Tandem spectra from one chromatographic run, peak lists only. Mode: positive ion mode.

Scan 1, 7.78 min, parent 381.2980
strong (>30%): 381.2952
medium (5-30%): 151.1100 198.1813 261.1969 264.9071 265.2531 316.9212 338.3460 379.2454 379.2726
weak (<5%): 282.1153

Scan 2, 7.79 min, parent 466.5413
strong (>30%): 466.5370
medium (5-30%): 85.1037 124.0790 142.0600 208.0246 252.8752 285.8245 299.0508 349.1868 425.3427 461.9429

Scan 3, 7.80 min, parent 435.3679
strong (>30%): 98.9844
medium (5-30%): 116.9955 213.0050 224.1109 270.3173 357.1374 379.2164

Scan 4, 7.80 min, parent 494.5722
strong (>30%): 494.5651
medium (5-30%): 117.0643 153.0201 234.9718 240.1888 267.1843 333.0137 449.0914
weak (<5%): 335.7212

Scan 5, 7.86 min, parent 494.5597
strong (>30%): 494.5667
medium (5-30%): 99.0797 109.0988 133.0829 240.2707 288.9865 432.8737
weak (<5%): 303.8105 327.2339 435.3566

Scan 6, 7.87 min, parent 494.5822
strong (>30%): 87.0447 237.1493 270.2992 287.9152 300.8109 310.3021 317.8939 421.2020 431.3472 491.3765 492.3048

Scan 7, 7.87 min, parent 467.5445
strong (>30%): 467.5396
medium (5-30%): 85.1028 225.0609 355.0658 449.3569

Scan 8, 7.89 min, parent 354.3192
strong (>30%): 331.3025 354.3174
medium (5-30%): 75.0248 79.0202 83.0310 83.0834 107.0495 113.0773 116.0997 117.0735 131.0874 147.0854 153.1612 313.2866 314.3037 331.2609 332.3001 349.3081

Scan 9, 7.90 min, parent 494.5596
strong (>30%): 494.5642
medium (5-30%): 98.9829 140.0129 188.9125 258.9303 319.1869 325.1042 384.8520 440.8295 477.3809 490.7453 492.5468
weak (<5%): 492.4551

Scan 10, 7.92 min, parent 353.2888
strong (>30%): 331.3047
medium (5-30%): 99.0648 107.0491 111.0653 113.0763 117.0717 131.0919 177.1635 203.8856 295.2801 313.1016 313.2919 327.3316 332.3000 334.0923 349.2674 349.3172 353.2892

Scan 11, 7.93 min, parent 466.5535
strong (>30%): 87.0796 177.1122 225.0612 227.0395 270.3187 300.0634 318.8194 464.2051 464.4316 464.4939

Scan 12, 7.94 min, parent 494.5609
strong (>30%): 494.5643
medium (5-30%): 131.0822 212.1097 282.2869 284.8043 311.1704 327.2009 363.1864 402.1015 449.3375 472.2565

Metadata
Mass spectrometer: maXis
Study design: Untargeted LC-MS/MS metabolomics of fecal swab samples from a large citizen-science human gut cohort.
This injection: run type: blank
Data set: AmericanGut3K dataset
Tags: Fecal
Repository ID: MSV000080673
